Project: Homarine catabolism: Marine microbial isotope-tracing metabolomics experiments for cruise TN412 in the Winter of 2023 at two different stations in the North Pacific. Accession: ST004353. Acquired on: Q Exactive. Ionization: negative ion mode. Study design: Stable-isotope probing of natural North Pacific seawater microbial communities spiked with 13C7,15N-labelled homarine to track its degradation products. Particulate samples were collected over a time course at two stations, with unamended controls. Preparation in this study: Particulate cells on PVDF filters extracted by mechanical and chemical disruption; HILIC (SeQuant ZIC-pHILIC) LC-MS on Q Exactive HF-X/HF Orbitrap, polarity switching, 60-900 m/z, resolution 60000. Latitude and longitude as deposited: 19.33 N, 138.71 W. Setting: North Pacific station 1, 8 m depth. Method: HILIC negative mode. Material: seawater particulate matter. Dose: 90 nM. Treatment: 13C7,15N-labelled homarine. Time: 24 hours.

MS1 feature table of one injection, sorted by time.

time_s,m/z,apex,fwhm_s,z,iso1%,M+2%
627,210.932,1.6e5,16,-,-,-
627,140.872,1.3e5,18,-,-,-
627,170.996,9.6e4,19,-,-,-
627,156.997,8.3e4,6,-,-,-
627,174.946,6.7e4,9,-,-,-
627,116.892,6.3e4,12,-,-,-
627,130.956,6.2e4,14,-,-,-
627,209.934,4.7e4,12,-,-,-
627,329.923,3.8e4,12,-,-,-
627,210.842,3.7e4,12,-,-,-
627,189.077,3.0e4,23,-,-,-
627,211.932,2.9e4,6,-,-,-
628,126.903,6.2e4,16,-,-,-
628,137.891,3.0e4,36,-,-,-
628,226.986,2.7e4,14,-,-,-
629,150.886,8.1e4,18,-,-,-
629,179.035,6.8e4,9,-,-,-
629,225.026,5.3e4,11,-,-,-
629,114.895,5.1e4,12,-,-,-
629,266.804,3.1e4,13,-,-,-
630,61.002,2.1e5,3,-,-,-
630,312.909,9.7e4,13,-,-,-
630,286.912,8.9e4,19,-,-,-
630,258.921,6.2e4,14,-,-,-
630,314.906,3.7e4,19,-,-,-
630,135.044,3.5e4,27,-,-,-
630,72.992,3.4e4,13,-,-,-
630,311.913,2.2e4,6,-,-,-
631,330.919,1.1e5,14,-,-,-
631,134.864,7.9e4,25,-,-,-
631,157.907,5.2e4,15,-,-,-
631,223.029,4.9e4,15,-,-,-
631,331.919,4.6e4,10,-,-,-
631,247.061,4.2e4,25,-,-,-
631,247.082,3.1e4,10,-,-,-
631,288.909,3.1e4,16,-,-,-
631,166.835,2.4e4,8,-,-,-
632,406.903,2.0e5,13,-,-,-
632,152.883,8.9e4,20,-,-,-
632,275.078,6.6e4,12,-,-,-
632,304.016,5.6e4,21,-,-,-
632,164.839,5.5e4,13,-,-,-
632,332.917,4.7e4,16,-,-,-
632,154.880,4.1e4,18,-,-,-
632,136.862,3.3e4,34,-,-,-
632,408.900,2.9e4,8,-,-,-
632,114.935,2.9e4,15,-,-,-
632,78.958,2.4e4,18,-,-,-
633,96.921,2.1e5,20,-,-,-
633,248.054,1.6e5,36,-,-,-
633,169.098,1.3e5,18,-,-,-
633,128.998,8.9e4,14,-,-,-
633,167.091,8.1e4,8,-,-,-
633,130.995,6.8e4,14,-,-,-
633,61.027,5.6e4,16,-,-,-
633,363.972,3.4e4,13,-,-,-
633,127.050,2.6e4,6,-,-,-
633,111.019,2.4e4,14,-,-,-
633,196.065,1.6e5,32,-,-,-
633,95.975,9.1e4,19,-,-,-
633,110.898,6.7e4,23,-,-,-
633,205.074,3.3e4,17,-,-,-
633,116.003,3.3e4,8,-,-,-
633,157.011,3.0e4,7,-,-,-
633,262.784,2.7e4,8,-,-,-
633,212.132,2.6e4,29,-,-,-
634,132.867,1.1e5,42,-,-,-
634,214.082,7.8e4,5,-,-,-
634,96.959,6.2e4,18,-,-,-
634,306.013,4.5e4,20,-,-,-
634,165.091,4.3e4,7,-,-,-
634,188.092,4.2e4,20,-,-,-
634,65.013,2.9e4,12,-,-,-
634,168.049,2.9e4,19,-,-,-
634,143.071,2.5e4,7,-,-,-
634,171.019,2.0e4,7,-,-,-
635,149.045,1.9e5,10,-,-,-
635,105.018,1.0e5,9,-,-,-
635,108.901,9.0e4,26,-,-,-
635,138.032,3.6e4,11,-,-,-
635,204.825,3.6e4,13,-,-,-
635,284.268,2.6e4,26,-,-,-
635,74.024,2.5e4,12,-,-,-
635,199.805,2.4e4,5,-,-,-
635,82.960,2.3e4,7,-,-,-
635,239.113,1.7e4,7,-,-,-
636,148.863,1.1e5,20,-,-,-
636,328.926,1.9e4,15,-,-,-
637,132.885,9.3e4,30,-,-,-
637,212.017,2.3e4,24,-,-,-
638,86.024,2.3e4,10,-,-,-
639,346.892,1.7e5,33,1,22,46
639,155.011,8.4e4,10,-,-,-
639,61.006,4.3e4,10,-,-,-
639,129.892,3.2e4,36,-,-,-
639,61.010,2.6e4,23,-,-,-
639,151.039,2.1e4,28,-,-,-
641,61.027,5.2e4,7,-,-,-
642,131.889,2.9e4,20,-,-,-
643,107.035,5.5e4,6,-,-,-
643,198.954,4.5e4,24,-,-,-
643,157.011,2.4e4,10,-,-,-
643,145.051,2.0e4,7,-,-,-
645,61.017,5.2e4,11,-,-,-
645,61.027,3.3e4,6,-,-,-
645,199.170,2.5e4,26,-,-,-
645,252.942,1.8e4,9,-,-,-
647,134.883,1.6e4,12,-,-,-
648,100.970,1.6e4,8,-,-,-
648,179.056,1.5e4,8,-,-,-
649,289.070,7.4e4,11,-,-,-
649,61.027,3.9e4,12,-,-,-
649,61.009,2.1e4,8,-,-,-
650,171.019,2.1e4,33,-,-,-
651,291.067,2.5e4,13,-,-,-
651,328.169,2.1e4,13,-,-,-
652,219.045,3.3e4,16,-,-,-
653,217.048,1.0e5,17,-,-,-
653,109.040,2.3e4,6,-,-,-
653,111.019,1.4e4,9,-,-,-
654,268.914,3.8e4,40,-,-,-
654,207.030,2.3e4,8,-,-,-
654,91.966,2.0e4,6,-,-,-
655,228.866,2.0e4,8,-,-,-
655,694.668,1.6e4,8,-,-,-
655,148.112,1.4e4,8,-,-,-
656,214.081,5.0e4,16,-,-,-
657,61.004,3.5e4,19,-,-,-
658,695.334,3.0e4,12,-,-,-
658,377.086,1.7e4,16,-,-,-
658,99.044,1.5e4,7,-,-,-
659,203.092,1.8e4,8,-,-,-
661,74.024,1.7e4,12,-,-,-
661,159.066,1.4e4,7,-,-,-
662,61.027,2.5e4,12,-,-,-
662,143.034,1.6e4,20,-,-,-
662,171.066,1.6e4,18,-,-,-
663,836.675,1.7e4,12,-,-,-
663,106.040,1.9e5,5,-,-,-
663,129.018,8.9e4,13,-,-,-
663,157.010,3.2e4,8,-,-,-
663,290.874,2.7e4,28,-,-,-
663,173.045,1.7e4,6,-,-,-
663,327.120,1.3e4,8,-,-,-
664,87.008,1.4e5,40,-,-,-
664,154.017,4.7e4,11,-,-,-
664,167.020,4.6e4,10,-,-,-
664,94.994,1.7e4,24,-,-,-
664,187.061,1.0e4,10,-,-,-
665,140.975,2.1e5,11,-,-,-
665,112.985,1.9e5,16,-,-,-
665,61.001,1.2e5,4,-,-,-
665,69.008,1.6e4,15,-,-,-
665,93.019,1.3e4,6,-,-,-
666,135.029,1.2e5,10,-,-,-
666,191.056,7.9e4,9,-,-,-
666,106.922,3.9e4,14,-,-,-
666,149.045,3.1e4,8,-,-,-
666,242.104,1.6e4,10,-,-,-
667,288.877,9.9e4,40,-,-,-
667,199.004,2.2e4,6,-,-,-
667,693.337,1.9e4,22,-,-,-
669,837.341,3.1e4,23,-,-,-
669,499.657,2.8e4,9,-,-,-
670,173.081,4.5e4,13,-,-,-
671,245.043,1.2e5,10,-,-,-
671,498.326,2.7e4,13,-,-,-
671,143.071,1.5e4,8,-,-,-
671,571.991,1.2e4,11,-,-,-
672,115.003,2.3e5,8,-,-,-
672,88.003,1.9e5,12,-,-,-
672,166.075,3.7e4,8,-,-,-
672,599.492,1.3e4,7,-,-,-
673,71.013,9.1e4,9,-,-,-
673,695.334,3.6e4,5,-,-,-
673,215.010,2.9e4,21,-,-,-
673,277.093,1.5e4,18,-,-,-
674,203.056,2.2e4,8,-,-,-
674,598.495,2.0e4,9,-,-,-
674,100.970,1.9e4,29,-,-,-
674,568.995,1.7e4,8,-,-,-
674,658.666,1.6e4,7,-,-,-
674,570.993,1.5e4,11,-,-,-
674,500.989,1.5e4,7,-,-,-
675,112.985,2.0e5,9,-,-,-
675,167.078,1.2e5,10,-,-,-
675,123.948,1.1e5,19,-,-,-
675,68.995,5.9e4,25,-,-,-
675,435.490,3.2e4,9,-,-,-
675,149.067,2.9e4,10,-,-,-
675,624.995,2.5e4,12,-,-,-
675,132.921,2.4e4,13,-,-,-
675,492.487,1.7e4,9,-,-,-
675,116.006,1.4e4,9,-,-,-
675,127.014,1.2e4,9,-,-,-
675,226.986,1.2e4,7,-,-,-
676,489.491,3.2e4,10,-,-,-
676,785.004,2.2e4,11,-,-,-
676,625.993,2.2e4,11,-,-,-
676,84.990,2.2e4,24,-,-,-
676,381.488,2.0e4,9,-,-,-
676,595.497,1.9e4,9,-,-,-
676,437.486,1.6e4,10,-,-,-
676,122.085,1.5e4,5,-,-,-
676,428.985,1.2e4,8,-,-,-
676,194.988,1.2e4,9,-,-,-
677,462.990,7.7e4,10,-,-,-
677,91.966,5.5e4,10,-,-,-
677,463.988,4.1e4,7,-,-,-
677,228.866,3.8e4,17,-,-,-
677,838.673,3.5e4,9,3,77,-
677,61.998,2.4e4,4,-,-,-
677,146.966,2.0e4,13,-,-,-
677,730.005,1.9e4,9,-,-,-
677,172.925,1.8e4,13,-,-,-
677,96.986,1.3e4,8,-,-,-
677,458.996,1.3e4,7,-,-,-
678,197.973,2.4e5,14,-,-,-
678,112.985,2.0e5,11,-,-,-
678,125.945,1.2e5,17,-,-,-
678,329.483,9.6e4,11,-,-,-
678,303.980,9.0e4,12,-,-,-
678,108.919,8.4e4,9,-,-,-
678,250.977,7.8e4,9,-,-,-
678,330.482,7.0e4,13,-,-,-
678,106.922,7.0e4,12,-,-,-
678,246.982,6.5e4,11,-,-,-
678,409.987,5.3e4,10,-,-,-
678,460.993,4.6e4,9,-,-,-
678,127.942,3.9e4,17,-,-,-
678,110.916,3.4e4,8,-,-,-
678,130.924,3.3e4,19,-,-,-
678,411.984,2.7e4,9,-,-,-
678,353.987,2.4e4,8,-,-,-
678,488.493,2.1e4,13,-,-,-
678,410.985,1.9e4,8,-,-,-
678,641.664,1.5e4,7,-,-,-
678,178.949,1.4e4,18,-,-,-
678,176.952,1.4e4,7,-,-,-
678,123.901,1.2e4,7,-,-,-
678,180.946,1.2e4,7,-,-,-
679,144.969,1.7e5,11,-,-,-
679,301.983,1.1e5,10,-,-,-
679,356.983,7.7e4,9,-,-,-
679,179.056,7.5e4,15,-,-,-
679,355.985,6.9e4,10,-,-,-
679,515.993,4.2e4,8,-,-,-
679,208.902,4.1e4,29,-,-,-
679,836.009,4.0e4,9,1,63,-
679,840.003,4.0e4,7,-,-,-
679,461.992,3.7e4,11,-,-,-
679,407.989,3.6e4,12,-,-,-
679,623.996,3.5e4,9,-,-,-
679,696.665,3.3e4,10,-,-,-
679,383.485,3.3e4,7,-,-,-
679,226.869,3.2e4,16,-,-,-
679,148.891,3.1e4,11,-,-,-
679,498.991,3.0e4,7,-,-,-
679,596.497,3.0e4,16,-,-,-
679,384.483,2.9e4,7,-,-,-
679,490.490,2.8e4,10,-,-,-
679,836.674,2.6e4,7,3,95,-
679,252.974,2.6e4,12,-,-,-
679,516.992,2.5e4,6,-,-,-
679,408.988,2.5e4,10,-,-,-
679,491.488,2.4e4,9,-,-,-
679,543.493,2.3e4,9,-,-,-
679,332.479,2.2e4,8,-,-,-
679,302.981,1.9e4,12,-,-,-
679,594.499,1.6e4,10,-,-,-
679,63.991,8.1e4,19,-,-,-
679,328.485,8.1e4,12,-,-,-
679,354.986,6.0e4,12,-,-,-
679,331.480,5.4e4,9,-,-,-
679,199.970,5.1e4,12,-,-,-
679,299.986,4.6e4,12,-,-,-
679,464.987,4.4e4,10,-,-,-
679,327.486,4.2e4,10,-,-,-
679,305.977,4.2e4,11,-,-,-
679,357.982,4.0e4,7,-,-,-
679,695.999,3.7e4,10,-,-,-
679,210.899,3.6e4,22,-,-,-
679,382.486,3.3e4,7,-,-,-
679,436.488,3.3e4,11,-,-,-
679,622.999,3.3e4,13,-,-,-
679,102.019,3.0e4,8,-,-,-
679,694.669,2.8e4,14,-,-,-
679,466.984,2.2e4,14,-,-,-
679,352.989,2.0e4,8,-,-,-
679,542.495,2.0e4,8,-,-,-
679,732.000,1.4e4,11,-,-,-
679,291.210,1.2e4,8,-,-,-
680,838.006,5.3e4,11,-,-,-
680,131.034,4.2e4,32,-,-,-
680,250.049,3.8e4,32,-,-,-
680,103.003,3.0e4,19,-,-,-
680,358.980,2.6e4,15,-,-,-
680,194.804,2.1e4,18,-,-,-
680,677.001,1.7e4,11,-,-,-
680,180.989,1.6e4,25,-,-,-
680,249.056,1.4e4,9,-,-,-
681,286.880,1.3e5,43,-,-,-
681,244.986,2.3e4,16,-,-,-
681,162.982,2.1e4,15,-,-,-
681,119.034,1.9e4,33,-,-,-
682,112.998,8.6e4,32,-,-,-
682,62.984,4.1e4,17,-,-,-
682,93.020,2.9e4,6,-,-,-
682,144.991,2.7e4,12,-,-,-
682,694.002,2.3e4,13,-,-,-
682,105.018,2.3e4,23,-,-,-
682,270.911,1.9e4,9,-,-,-
683,117.018,1.9e5,25,-,-,-
683,145.050,3.2e4,11,-,-,-
684,172.007,4.5e4,25,-,-,-
685,148.863,2.2e5,4,-,-,-
685,106.040,2.1e5,9,-,-,-
685,346.892,1.4e5,6,-,-,-
685,108.901,9.5e4,7,-,-,-
685,169.098,7.7e4,5,-,-,-
685,110.898,6.7e4,4,-,-,-
685,348.889,6.5e4,6,-,-,-
685,107.035,4.2e4,6,-,-,-
686,129.018,2.2e5,11,-,-,-
686,88.987,1.8e5,56,-,-,-
686,406.903,1.5e5,3,-,-,-
686,152.883,1.4e5,3,-,-,-
686,130.995,1.3e5,3,-,-,-
686,61.002,1.2e5,5,-,-,-
686,150.886,1.2e5,6,-,-,-
686,118.050,1.2e5,5,-,-,-
686,132.867,1.2e5,8,-,-,-
686,162.842,8.0e4,3,-,-,-
686,217.030,7.9e4,5,-,-,-
686,164.839,6.7e4,4,-,-,-
686,110.925,6.0e4,5,-,-,-
686,72.992,5.6e4,63,-,-,-
686,188.092,4.1e4,4,-,-,-
686,199.805,3.3e4,5,-,-,-
687,155.910,2.1e5,4,-,-,-
687,126.903,1.6e5,5,-,-,-
687,128.900,1.3e5,4,-,-,-
687,237.124,1.2e5,85,-,-,-
687,135.894,1.1e5,7,-,-,-
687,197.807,9.1e4,5,-,-,-
687,119.946,8.3e4,11,-,-,-
687,138.875,7.4e4,5,-,-,-
687,195.811,6.2e4,4,-,-,-
687,132.899,6.0e4,5,-,-,-
687,112.922,5.5e4,4,-,-,-
687,137.891,5.0e4,6,-,-,-
687,328.169,4.8e4,5,-,-,-
687,160.841,4.4e4,8,-,-,-
687,201.076,3.9e4,7,-,-,-
687,162.838,3.3e4,7,-,-,-
687,293.176,3.3e4,6,-,-,-
687,143.034,3.0e4,19,-,-,-
687,116.034,2.6e4,25,-,-,-
687,189.077,2.3e4,4,-,-,-
687,99.008,2.1e4,51,-,-,-
688,74.961,1.0e5,9,-,-,-
688,108.936,6.2e4,12,-,-,-
688,170.833,4.1e4,11,-,-,-
688,109.040,4.1e4,17,-,-,-
688,91.029,3.4e4,10,-,-,-
688,92.024,3.1e4,9,-,-,-
688,148.112,2.7e4,7,-,-,-
688,132.056,2.6e4,9,-,-,-
688,123.693,2.1e4,8,-,-,-
689,115.039,1.0e5,18,-,-,-
689,85.028,9.6e4,25,-,-,-
689,129.055,5.8e4,68,-,-,-
689,174.909,5.6e4,6,-,-,-
689,76.958,4.2e4,10,-,-,-
689,146.965,3.8e4,11,-,-,-
689,228.070,3.4e4,20,-,-,-
689,86.024,3.3e4,10,-,-,-
689,115.920,3.2e4,12,-,-,-
689,198.924,1.9e4,6,-,-,-
690,74.993,8.8e4,12,-,-,-
690,180.926,7.8e4,7,-,-,-
690,224.013,4.7e4,10,-,-,-
690,171.138,4.2e4,215,-,-,-
690,212.132,4.1e4,61,-,-,-
690,151.039,3.6e4,7,-,-,-
690,348.870,3.1e4,5,-,-,-
691,283.265,1.8e5,102,1,24,-
691,61.004,5.5e4,11,-,-,-
691,61.027,4.7e4,12,-,-,-
692,140.965,5.4e4,8,-,-,-
692,61.010,5.0e4,20,-,-,-
692,246.898,4.5e4,6,-,-,-
692,199.170,4.3e4,39,-,-,-
692,328.925,3.7e4,6,-,-,-
693,328.880,3.8e4,8,-,-,-
693,280.874,2.6e4,6,-,-,-
694,61.017,8.6e4,8,-,-,-
694,141.000,8.4e4,10,-,-,-
694,262.908,5.1e4,11,-,-,-
694,180.958,4.8e4,14,-,-,-
